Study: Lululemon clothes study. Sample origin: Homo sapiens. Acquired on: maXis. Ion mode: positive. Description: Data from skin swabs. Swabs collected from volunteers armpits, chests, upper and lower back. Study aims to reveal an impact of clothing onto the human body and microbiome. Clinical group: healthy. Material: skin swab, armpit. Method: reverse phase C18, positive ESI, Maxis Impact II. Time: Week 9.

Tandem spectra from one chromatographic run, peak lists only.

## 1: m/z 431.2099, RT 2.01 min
{(415.123, 306)|(373.101, 299)|(329.117, 223)|(275.159, 344)|(270.085, 255)|(268.096, 210)|(258.153, 586)|(257.149, 1000)|(251.117, 204)|(233.081, 287)|(229.069, 210)|(227.066, 185)|(224.075, 236)|(221.046, 261)|(216.110, 223)|(207.104, 223)|(201.054, 185)|(183.045, 497)|(159.104, 178)|(130.052, 408)|(128.104, 178)|(111.080, 395)}

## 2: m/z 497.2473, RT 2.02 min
{(428.913, 98)|(335.220, 95)|(329.159, 80)|(304.127, 77)|(299.147, 136)|(298.148, 112)|(297.142, 1000)|(295.134, 89)|(295.110, 71)|(294.132, 101)|(283.157, 101)|(280.120, 86)|(278.183, 112)|(277.121, 71)|(273.088, 92)|(263.075, 92)|(225.116, 107)|(224.096, 86)|(213.100, 92)|(200.151, 80)|(169.088, 89)|(159.099, 86)}

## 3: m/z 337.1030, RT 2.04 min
{(337.100, 1000)|(335.192, 281)|(335.151, 228)|(319.294, 193)|(319.134, 246)|(318.124, 272)|(295.031, 316)|(274.145, 202)|(237.018, 202)|(231.053, 158)|(229.183, 53)|(225.105, 123)|(224.096, 193)|(223.095, 193)|(213.105, 114)|(173.094, 219)|(168.066, 307)|(161.990, 53)|(151.098, 307)|(136.074, 290)}

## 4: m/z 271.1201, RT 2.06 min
{(271.118, 1000)|(255.128, 74)|(253.099, 99)|(252.169, 106)|(242.092, 92)|(237.073, 102)|(229.096, 71)|(228.108, 95)|(213.114, 74)|(212.068, 64)|(211.107, 120)|(209.070, 78)|(198.074, 92)|(172.057, 85)|(169.064, 95)|(161.112, 85)|(158.153, 85)|(156.056, 88)|(139.041, 99)|(133.099, 60)|(124.054, 117)|(93.058, 99)}

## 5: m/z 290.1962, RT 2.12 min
{(290.196, 1000)|(272.173, 97)|(272.147, 117)|(261.024, 109)|(257.046, 121)|(242.172, 101)|(241.039, 206)|(239.135, 121)|(232.129, 133)|(213.119, 153)|(181.051, 113)|(147.084, 113)|(145.050, 105)|(144.102, 125)|(143.107, 109)|(140.043, 97)|(139.037, 250)|(135.084, 129)|(129.058, 133)|(123.047, 93)|(113.069, 129)|(84.973, 165)}

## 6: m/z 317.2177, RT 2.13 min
{(317.218, 1000)|(299.208, 302)|(295.089, 177)|(277.146, 198)|(276.014, 191)|(257.113, 213)|(239.175, 177)|(239.126, 221)|(237.113, 191)|(232.041, 198)|(200.926, 257)|(200.102, 265)|(199.148, 198)|(190.139, 221)|(172.106, 235)|(171.149, 213)|(159.073, 184)|(154.097, 206)|(150.062, 257)|(126.105, 169)|(113.074, 221)|(111.077, 177)}

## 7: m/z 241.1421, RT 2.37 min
{(241.140, 1000)|(237.033, 195)|(230.125, 195)|(225.041, 164)|(223.145, 157)|(223.093, 157)|(198.087, 151)|(197.121, 623)|(177.091, 138)|(165.125, 176)|(163.115, 157)|(149.097, 182)|(145.052, 201)|(145.016, 208)|(132.103, 145)|(123.106, 176)|(119.085, 208)|(109.067, 245)|(102.092, 176)|(86.087, 208)|(84.047, 176)|(83.056, 182)}

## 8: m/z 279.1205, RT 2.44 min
{(279.120, 1000)|(277.149, 124)|(277.030, 145)|(269.070, 204)|(251.126, 177)|(243.124, 242)|(239.039, 124)|(234.151, 113)|(223.121, 134)|(223.100, 134)|(207.080, 188)|(204.099, 108)|(192.173, 145)|(176.143, 145)|(163.046, 118)|(162.142, 188)|(160.034, 134)|(156.051, 129)|(151.076, 145)|(120.083, 172)|(109.065, 129)|(95.049, 140)}

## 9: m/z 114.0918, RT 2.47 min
{(114.091, 1000)|(102.519, 177)}

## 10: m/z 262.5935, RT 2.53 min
{(251.085, 1000)|(251.064, 452)|(247.099, 387)|(236.087, 538)|(229.120, 602)|(219.029, 312)|(209.149, 290)|(206.071, 613)|(197.068, 323)|(195.019, 344)|(176.074, 398)|(175.074, 344)|(174.064, 365)|(172.117, 387)|(158.999, 548)|(156.096, 280)|(149.095, 365)|(144.087, 409)|(144.047, 409)|(141.067, 344)|(137.026, 419)|(98.978, 290)}

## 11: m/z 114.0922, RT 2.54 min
{(114.091, 1000)|(97.065, 120)}

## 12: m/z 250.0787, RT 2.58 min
{(250.082, 1000)|(237.031, 382)|(231.141, 360)|(220.048, 303)|(219.021, 730)|(217.141, 393)|(213.117, 303)|(204.088, 371)|(203.037, 303)|(193.058, 449)|(182.988, 292)|(172.131, 348)|(163.051, 348)|(162.046, 405)|(133.053, 472)|(117.088, 292)|(107.082, 303)|(107.051, 461)|(102.093, 405)|(98.976, 494)|(97.026, 371)|(87.042, 371)}

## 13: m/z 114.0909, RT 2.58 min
{(114.092, 1000)|(97.032, 135)}

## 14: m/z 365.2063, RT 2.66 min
{(363.237, 250)|(363.189, 278)|(347.197, 174)|(314.116, 167)|(311.154, 167)|(285.171, 174)|(274.174, 201)|(259.058, 208)|(251.085, 347)|(235.137, 181)|(234.910, 201)|(234.126, 1000)|(221.080, 174)|(211.081, 306)|(194.125, 201)|(189.135, 236)|(170.054, 174)|(157.085, 174)|(156.071, 174)|(143.095, 181)|(115.116, 174)|(109.080, 222)}

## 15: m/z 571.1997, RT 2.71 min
{(557.286, 296)|(526.199, 306)|(474.122, 287)|(460.668, 287)|(455.192, 259)|(415.127, 278)|(393.122, 259)|(390.166, 296)|(350.019, 269)|(325.160, 611)|(306.054, 287)|(295.147, 259)|(287.017, 269)|(277.111, 324)|(263.107, 333)|(245.091, 380)|(218.132, 269)|(201.121, 296)|(201.073, 269)|(181.050, 1000)|(181.022, 315)|(137.064, 296)}

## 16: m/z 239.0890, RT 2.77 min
{(239.090, 1000)|(223.137, 58)|(221.115, 127)|(220.103, 71)|(217.092, 76)|(204.106, 45)|(195.064, 51)|(194.153, 67)|(193.086, 78)|(192.135, 49)|(190.098, 85)|(189.089, 42)|(187.106, 58)|(171.074, 38)|(167.040, 56)|(166.084, 47)|(165.091, 71)|(164.116, 33)|(163.073, 80)|(141.985, 36)|(137.099, 67)|(133.097, 62)}

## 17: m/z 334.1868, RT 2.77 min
{(334.186, 1000)|(316.206, 60)|(315.142, 63)|(299.068, 65)|(295.329, 58)|(279.157, 70)|(277.071, 67)|(257.120, 55)|(251.041, 84)|(233.083, 63)|(220.160, 77)|(209.078, 80)|(181.086, 55)|(171.103, 63)|(163.118, 53)|(159.079, 63)|(156.146, 58)|(140.067, 60)|(125.097, 63)|(123.096, 63)|(113.061, 246)|(112.075, 65)}

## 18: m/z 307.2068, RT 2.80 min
{(307.208, 525)|(299.078, 373)|(266.087, 661)|(245.072, 373)|(244.057, 441)|(238.114, 441)|(234.170, 508)|(231.141, 491)|(230.130, 712)|(203.111, 424)|(193.140, 491)|(167.048, 508)|(165.067, 458)|(154.132, 390)|(141.089, 491)|(124.118, 390)|(123.116, 559)|(122.097, 610)|(121.043, 1000)|(112.083, 441)|(103.057, 508)|(99.043, 542)}

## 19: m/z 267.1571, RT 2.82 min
{(267.156, 1000)|(265.146, 192)|(261.256, 232)|(251.139, 232)|(251.095, 192)|(231.156, 192)|(215.148, 192)|(214.048, 192)|(213.117, 184)|(210.089, 200)|(193.077, 216)|(189.165, 288)|(167.107, 224)|(165.059, 248)|(163.074, 192)|(159.081, 200)|(145.108, 224)|(141.089, 280)|(139.071, 184)|(135.077, 264)|(111.078, 368)|(99.083, 248)}

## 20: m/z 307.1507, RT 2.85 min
{(307.150, 1000)|(305.163, 152)|(290.278, 222)|(290.151, 196)|(288.050, 203)|(273.058, 310)|(267.069, 228)|(258.098, 348)|(248.052, 152)|(233.113, 184)|(231.140, 190)|(224.134, 209)|(192.096, 152)|(189.179, 184)|(181.086, 177)|(131.838, 158)|(128.112, 253)|(125.094, 177)|(113.061, 209)|(103.095, 234)|(102.091, 171)|(85.069, 184)}

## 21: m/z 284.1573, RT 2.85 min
{(284.160, 652)|(275.105, 561)|(267.168, 546)|(265.148, 485)|(249.189, 485)|(249.111, 485)|(237.074, 439)|(235.100, 439)|(226.127, 636)|(225.118, 409)|(215.054, 500)|(207.099, 576)|(184.101, 439)|(183.101, 424)|(182.060, 455)|(167.086, 409)|(149.093, 424)|(135.080, 409)|(134.068, 636)|(123.043, 1000)|(107.088, 591)|(97.067, 424)}

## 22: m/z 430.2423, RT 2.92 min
{(377.223, 379)|(343.013, 295)|(329.176, 347)|(311.130, 295)|(306.134, 337)|(271.103, 284)|(269.146, 337)|(250.991, 305)|(233.065, 326)|(219.098, 284)|(203.136, 284)|(203.114, 274)|(202.104, 1000)|(199.998, 316)|(199.005, 305)|(181.050, 347)|(177.054, 284)|(167.125, 432)|(152.045, 263)|(146.057, 253)|(115.086, 379)|(103.045, 295)}

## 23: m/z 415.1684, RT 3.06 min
{(397.163, 183)|(383.151, 303)|(377.254, 200)|(356.139, 360)|(355.133, 1000)|(354.260, 183)|(330.122, 200)|(315.087, 389)|(311.134, 377)|(300.094, 183)|(289.091, 223)|(284.126, 183)|(283.059, 183)|(251.006, 183)|(249.067, 211)|(247.080, 183)|(245.060, 206)|(189.097, 223)|(165.031, 200)|(143.083, 177)|(125.096, 177)|(118.070, 240)}

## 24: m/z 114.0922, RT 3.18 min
{(114.237, 40)|(114.091, 1000)|(113.941, 101)}

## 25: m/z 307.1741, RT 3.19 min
{(291.124, 81)|(286.146, 81)|(279.129, 95)|(243.121, 64)|(221.044, 84)|(210.069, 76)|(207.112, 74)|(195.044, 95)|(181.053, 69)|(178.980, 79)|(175.137, 67)|(167.073, 62)|(151.108, 62)|(150.084, 79)|(137.093, 86)|(133.089, 67)|(133.062, 81)|(123.117, 72)|(114.062, 155)|(113.060, 1000)|(113.038, 60)|(99.078, 69)}

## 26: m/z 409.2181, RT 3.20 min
{(409.218, 1000)|(407.206, 293)|(390.188, 171)|(328.161, 165)|(318.166, 177)|(296.167, 213)|(288.130, 165)|(247.084, 226)|(235.127, 189)|(233.079, 171)|(225.155, 171)|(223.091, 171)|(205.111, 165)|(194.135, 281)|(187.135, 171)|(177.133, 329)|(166.089, 232)|(161.061, 189)|(156.078, 213)|(138.065, 189)|(107.049, 171)|(93.088, 201)}

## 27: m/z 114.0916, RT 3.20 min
{(114.092, 1000)}

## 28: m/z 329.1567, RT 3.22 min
{(329.158, 1000)|(311.126, 47)|(293.124, 42)|(274.150, 39)|(274.117, 45)|(273.179, 52)|(267.159, 39)|(224.002, 37)|(213.122, 45)|(211.132, 48)|(211.077, 101)|(197.128, 42)|(197.108, 60)|(195.130, 41)|(181.104, 38)|(169.056, 41)|(161.101, 53)|(157.100, 46)|(142.131, 42)|(123.080, 52)|(109.067, 46)|(99.043, 47)}

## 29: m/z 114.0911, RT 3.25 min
{(114.091, 1000)|(97.024, 142)}

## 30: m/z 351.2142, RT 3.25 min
{(349.202, 1000)|(349.175, 889)|(349.163, 574)|(336.152, 648)|(335.207, 537)|(331.027, 518)|(292.167, 574)|(281.105, 537)|(258.084, 593)|(256.117, 574)|(251.131, 556)|(248.111, 574)|(247.059, 574)|(217.155, 611)|(215.074, 500)|(165.089, 556)|(163.074, 500)|(161.134, 759)|(155.107, 574)|(151.095, 537)|(135.077, 611)|(123.084, 537)}

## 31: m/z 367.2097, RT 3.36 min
{(367.211, 1000)|(349.205, 278)|(349.140, 118)|(309.164, 217)|(293.134, 172)|(283.110, 102)|(274.122, 102)|(267.163, 99)|(259.129, 109)|(252.133, 163)|(251.125, 613)|(225.089, 118)|(216.072, 105)|(187.078, 99)|(168.102, 131)|(167.068, 121)|(153.095, 112)|(146.107, 102)|(133.103, 128)|(127.071, 118)|(113.063, 131)|(95.049, 102)}

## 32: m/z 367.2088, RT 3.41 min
{(367.211, 1000)|(365.188, 281)|(365.134, 236)|(351.217, 124)|(332.151, 112)|(309.169, 243)|(301.110, 127)|(293.138, 157)|(291.154, 217)|(251.126, 333)|(233.082, 112)|(229.141, 120)|(208.131, 116)|(195.102, 229)|(184.075, 116)|(170.122, 124)|(169.087, 112)|(147.118, 146)|(139.114, 116)|(114.090, 116)|(104.064, 127)|(95.111, 127)}

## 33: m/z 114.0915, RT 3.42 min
{(114.124, 89)|(114.093, 1000)|(114.039, 110)|(113.988, 157)}

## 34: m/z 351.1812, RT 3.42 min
{(349.174, 352)|(349.077, 338)|(333.199, 394)|(331.671, 408)|(317.138, 394)|(315.179, 366)|(311.106, 465)|(308.249, 324)|(293.118, 817)|(261.108, 338)|(251.128, 774)|(249.111, 366)|(235.134, 324)|(235.095, 1000)|(235.066, 394)|(227.117, 352)|(207.144, 535)|(205.165, 422)|(205.128, 465)|(187.065, 338)|(155.093, 451)|(151.101, 380)}

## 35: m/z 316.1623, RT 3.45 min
{(298.252, 137)|(298.158, 304)|(297.148, 190)|(296.226, 141)|(280.145, 376)|(279.136, 1000)|(247.085, 118)|(241.081, 209)|(237.093, 160)|(231.114, 118)|(225.088, 285)|(212.077, 388)|(211.076, 593)|(183.134, 114)|(183.077, 114)|(175.107, 148)|(161.097, 118)|(149.061, 194)|(145.069, 156)|(133.078, 133)|(131.051, 167)|(107.057, 114)}

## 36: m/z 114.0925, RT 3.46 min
{(114.092, 1000)|(96.079, 93)}

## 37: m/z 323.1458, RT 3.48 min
{(323.146, 1000)|(321.167, 100)|(307.141, 77)|(291.052, 84)|(265.139, 100)|(264.092, 109)|(263.161, 103)|(262.096, 84)|(261.188, 93)|(236.087, 96)|(223.104, 87)|(207.101, 96)|(195.136, 96)|(183.103, 132)|(182.052, 77)|(178.120, 87)|(167.112, 103)|(160.001, 129)|(151.076, 87)|(133.103, 135)|(107.086, 100)|(105.069, 158)}

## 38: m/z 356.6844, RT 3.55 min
{(355.150, 241)|(346.151, 219)|(300.135, 285)|(281.076, 197)|(261.156, 197)|(255.179, 212)|(240.106, 204)|(209.054, 226)|(203.054, 197)|(199.148, 204)|(197.077, 219)|(195.094, 248)|(184.075, 1000)|(169.121, 219)|(163.115, 234)|(158.070, 277)|(125.096, 190)|(125.063, 226)|(125.001, 365)|(113.093, 204)|(104.107, 285)|(87.103, 212)}

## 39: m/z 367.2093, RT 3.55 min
{(367.208, 1000)|(365.197, 503)|(365.155, 219)|(351.182, 292)|(345.129, 226)|(333.162, 255)|(331.192, 197)|(317.151, 219)|(309.162, 204)|(305.180, 292)|(295.123, 212)|(267.163, 197)|(261.143, 248)|(231.083, 226)|(213.116, 212)|(199.106, 270)|(182.084, 226)|(167.004, 204)|(147.117, 190)|(131.087, 292)|(95.047, 263)|(83.055, 263)}

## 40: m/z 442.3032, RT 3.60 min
{(442.301, 1000)|(409.213, 394)|(331.138, 812)|(329.124, 361)|(323.187, 295)|(273.075, 303)|(247.109, 254)|(238.148, 262)|(233.089, 475)|(228.103, 336)|(227.162, 279)|(215.058, 303)|(212.164, 312)|(197.099, 254)|(189.039, 254)|(177.131, 254)|(170.127, 271)|(147.104, 303)|(147.074, 254)|(133.089, 262)|(102.093, 262)|(99.043, 262)}

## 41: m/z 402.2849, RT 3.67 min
{(402.285, 1000)|(400.286, 104)|(400.196, 86)|(385.264, 83)|(384.150, 81)|(383.148, 143)|(348.188, 78)|(330.102, 81)|(257.133, 78)|(251.082, 86)|(241.101, 78)|(225.206, 117)|(179.107, 112)|(164.154, 76)|(163.149, 96)|(151.037, 91)|(145.105, 81)|(144.068, 81)|(121.102, 102)|(104.109, 81)|(97.099, 76)|(85.028, 159)}

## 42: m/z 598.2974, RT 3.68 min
{(598.300, 446)|(596.362, 193)|(596.352, 187)|(596.333, 181)|(596.296, 277)|(595.341, 247)|(579.355, 229)|(479.165, 217)|(447.096, 247)|(407.195, 193)|(382.210, 181)|(379.190, 205)|(375.662, 181)|(369.316, 211)|(295.092, 169)|(287.050, 193)|(285.164, 223)|(249.107, 169)|(226.097, 169)|(184.074, 1000)|(184.010, 181)|(109.067, 193)}

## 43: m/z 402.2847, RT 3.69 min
{(402.284, 1000)|(400.266, 414)|(369.098, 33)|(367.214, 38)|(364.122, 26)|(349.204, 36)|(347.185, 23)|(307.189, 38)|(272.117, 23)|(243.189, 26)|(243.140, 23)|(231.144, 23)|(198.141, 25)|(197.156, 33)|(187.151, 57)|(181.158, 23)|(99.082, 25)|(95.090, 24)|(93.065, 32)|(86.054, 24)|(85.029, 45)|(84.083, 23)}

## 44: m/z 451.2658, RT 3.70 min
{(451.266, 1000)|(449.244, 239)|(449.197, 143)|(435.274, 135)|(434.185, 148)|(405.214, 287)|(389.194, 139)|(373.195, 139)|(349.188, 135)|(336.102, 161)|(332.251, 122)|(296.071, 152)|(228.114, 126)|(225.105, 143)|(207.132, 126)|(195.100, 117)|(183.117, 143)|(168.076, 126)|(163.079, 117)|(127.030, 122)|(123.080, 135)|(123.044, 130)}

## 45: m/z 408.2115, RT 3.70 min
{(408.207, 1000)|(406.697, 772)|(386.860, 682)|(381.166, 841)|(365.232, 613)|(317.268, 841)|(309.134, 750)|(299.194, 636)|(278.099, 818)|(257.161, 705)|(251.124, 613)|(247.093, 591)|(245.056, 568)|(241.083, 636)|(239.104, 613)|(219.065, 636)|(213.111, 613)|(189.106, 705)|(151.071, 659)|(143.097, 591)|(132.080, 750)|(104.068, 568)}

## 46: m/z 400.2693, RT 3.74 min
{(400.269, 1000)|(383.254, 68)|(381.222, 78)|(380.219, 67)|(367.205, 59)|(349.201, 84)|(349.137, 70)|(323.183, 63)|(280.122, 72)|(265.129, 59)|(198.152, 59)|(189.114, 61)|(181.082, 78)|(181.019, 59)|(172.092, 57)|(165.077, 57)|(162.115, 65)|(145.050, 61)|(139.074, 72)|(129.056, 59)|(109.107, 55)|(99.081, 70)}

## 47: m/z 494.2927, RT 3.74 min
{(492.273, 791)|(474.127, 448)|(466.171, 418)|(459.301, 448)|(457.289, 507)|(451.169, 418)|(449.301, 478)|(416.674, 418)|(415.338, 418)|(414.339, 1000)|(405.694, 672)|(397.330, 418)|(396.331, 776)|(387.217, 418)|(377.200, 851)|(371.187, 537)|(333.185, 478)|(319.112, 433)|(317.212, 478)|(281.150, 403)|(268.124, 388)|(239.092, 388)}

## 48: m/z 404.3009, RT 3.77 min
{(404.300, 1000)|(385.291, 80)|(381.668, 69)|(373.199, 71)|(370.231, 78)|(369.223, 76)|(349.197, 95)|(339.253, 80)|(335.143, 69)|(319.190, 69)|(311.088, 125)|(289.176, 73)|(223.095, 83)|(189.162, 83)|(181.089, 69)|(179.116, 97)|(175.088, 90)|(168.076, 73)|(165.169, 92)|(141.096, 78)|(111.041, 69)|(85.030, 116)}

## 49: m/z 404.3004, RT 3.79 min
{(404.303, 1000)|(350.212, 176)|(349.203, 150)|(341.178, 150)|(333.173, 181)|(331.170, 150)|(311.137, 150)|(293.074, 166)|(271.091, 161)|(263.161, 155)|(235.124, 166)|(216.113, 150)|(205.159, 150)|(183.101, 155)|(178.102, 187)|(146.052, 166)|(145.050, 155)|(144.090, 161)|(141.089, 326)|(95.088, 181)|(87.036, 176)|(81.034, 161)}

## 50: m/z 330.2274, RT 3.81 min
{(330.230, 1000)|(328.221, 145)|(297.172, 120)|(295.195, 186)|(283.185, 88)|(282.180, 148)|(280.112, 88)|(278.162, 101)|(256.194, 97)|(255.195, 88)|(219.100, 88)|(209.115, 113)|(202.107, 107)|(184.075, 91)|(152.057, 88)|(149.062, 204)|(144.106, 88)|(141.086, 135)|(127.116, 123)|(125.099, 116)|(104.070, 101)|(83.084, 107)}

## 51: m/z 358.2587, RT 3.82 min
{(358.258, 1000)|(356.246, 48)|(349.203, 42)|(311.162, 41)|(300.184, 43)|(299.182, 52)|(197.156, 88)|(184.073, 191)|(179.143, 105)|(175.117, 39)|(161.119, 42)|(153.112, 44)|(151.148, 59)|(144.012, 63)|(135.114, 69)|(134.105, 44)|(110.103, 42)|(109.106, 49)|(104.109, 92)|(95.086, 125)|(85.031, 42)|(81.068, 44)}

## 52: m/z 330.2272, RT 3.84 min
{(330.225, 1000)|(316.166, 218)|(313.213, 275)|(313.153, 239)|(304.137, 239)|(295.188, 324)|(295.130, 260)|(283.103, 232)|(250.158, 211)|(240.069, 246)|(225.116, 211)|(209.118, 317)|(184.074, 423)|(172.133, 268)|(163.153, 282)|(155.112, 211)|(149.059, 317)|(137.068, 232)|(127.111, 204)|(123.080, 204)|(99.079, 253)|(95.053, 218)}

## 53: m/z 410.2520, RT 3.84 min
{(410.254, 1000)|(408.221, 447)|(392.198, 263)|(378.097, 254)|(359.191, 228)|(356.114, 237)|(347.159, 281)|(341.163, 237)|(341.126, 298)|(301.071, 237)|(231.132, 351)|(225.107, 228)|(192.107, 246)|(191.101, 316)|(179.068, 298)|(172.123, 228)|(161.059, 219)|(155.090, 333)|(149.100, 263)|(147.079, 237)|(144.083, 254)|(129.088, 228)}

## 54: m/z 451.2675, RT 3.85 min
{(451.265, 1000)|(449.255, 744)|(417.264, 248)|(413.120, 240)|(407.227, 248)|(403.703, 248)|(335.139, 457)|(331.143, 240)|(309.162, 271)|(279.119, 279)|(261.062, 326)|(245.153, 233)|(218.155, 256)|(193.116, 256)|(191.107, 233)|(184.110, 233)|(167.104, 240)|(139.048, 333)|(135.084, 240)|(127.078, 240)|(109.063, 295)|(107.084, 240)}

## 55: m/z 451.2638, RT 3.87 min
{(451.269, 1000)|(449.259, 581)|(441.869, 162)|(351.167, 156)|(339.114, 168)|(337.159, 162)|(335.143, 162)|(261.127, 162)|(251.163, 281)|(249.151, 186)|(246.183, 192)|(245.175, 168)|(233.116, 156)|(227.138, 180)|(215.127, 162)|(184.075, 222)|(175.085, 156)|(165.092, 198)|(158.128, 192)|(155.112, 156)|(153.105, 162)|(149.061, 192)}

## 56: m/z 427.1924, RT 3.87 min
{(427.188, 1000)|(425.215, 935)|(397.136, 244)|(393.220, 276)|(374.247, 252)|(373.254, 219)|(351.210, 236)|(329.104, 244)|(287.125, 228)|(266.078, 228)|(253.109, 211)|(251.167, 211)|(245.153, 285)|(217.143, 317)|(209.081, 236)|(209.040, 260)|(197.063, 431)|(191.109, 211)|(177.027, 268)|(143.107, 219)|(141.086, 244)|(121.100, 252)}

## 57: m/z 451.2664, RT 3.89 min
{(451.267, 1000)|(449.258, 556)|(449.211, 257)|(436.240, 187)|(435.351, 166)|(433.220, 150)|(394.272, 166)|(367.204, 150)|(351.175, 155)|(337.247, 198)|(306.155, 187)|(268.157, 155)|(265.133, 155)|(237.095, 150)|(223.075, 182)|(211.101, 155)|(194.072, 155)|(173.096, 203)|(146.086, 177)|(143.116, 160)|(143.100, 177)|(113.055, 150)}

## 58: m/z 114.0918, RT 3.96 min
{(114.092, 1000)|(97.065, 115)}

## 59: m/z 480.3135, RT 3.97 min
{(480.309, 969)|(478.301, 406)|(461.146, 713)|(445.135, 286)|(444.147, 349)|(443.141, 1000)|(425.138, 307)|(408.249, 203)|(407.123, 260)|(401.360, 245)|(400.356, 365)|(398.349, 193)|(389.234, 234)|(383.351, 229)|(382.348, 734)|(380.331, 401)|(363.177, 234)|(345.176, 354)|(327.161, 214)|(299.143, 245)|(271.202, 318)|(211.150, 255)}

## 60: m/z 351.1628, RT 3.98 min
{(351.167, 678)|(344.689, 263)|(333.205, 441)|(315.059, 271)|(293.176, 534)|(283.086, 288)|(254.200, 780)|(253.194, 1000)|(246.139, 313)|(211.146, 271)|(205.162, 271)|(197.136, 297)|(183.107, 297)|(175.153, 297)|(169.100, 288)|(165.089, 280)|(164.111, 271)|(157.102, 280)|(151.115, 263)|(135.086, 297)|(109.067, 288)|(99.041, 271)}

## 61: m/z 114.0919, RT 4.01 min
{(114.091, 1000)|(96.081, 122)}

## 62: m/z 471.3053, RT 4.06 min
{(469.171, 164)|(371.215, 134)|(367.192, 181)|(360.165, 424)|(359.165, 1000)|(317.067, 122)|(313.154, 122)|(308.848, 126)|(303.166, 143)|(298.138, 156)|(265.091, 151)|(238.132, 172)|(235.118, 118)|(230.132, 156)|(211.153, 126)|(203.128, 126)|(203.103, 118)|(171.124, 118)|(163.074, 139)|(137.099, 248)|(105.072, 139)|(82.070, 122)}

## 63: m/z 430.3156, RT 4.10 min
{(430.315, 1000)|(414.227, 48)|(413.218, 89)|(413.137, 37)|(393.216, 27)|(389.182, 61)|(360.116, 27)|(293.205, 27)|(251.199, 39)|(243.123, 31)|(227.126, 33)|(217.109, 36)|(189.110, 33)|(173.091, 27)|(155.070, 114)|(145.049, 39)|(144.105, 46)|(125.065, 30)|(111.042, 39)|(108.092, 33)|(97.100, 41)|(85.028, 60)}
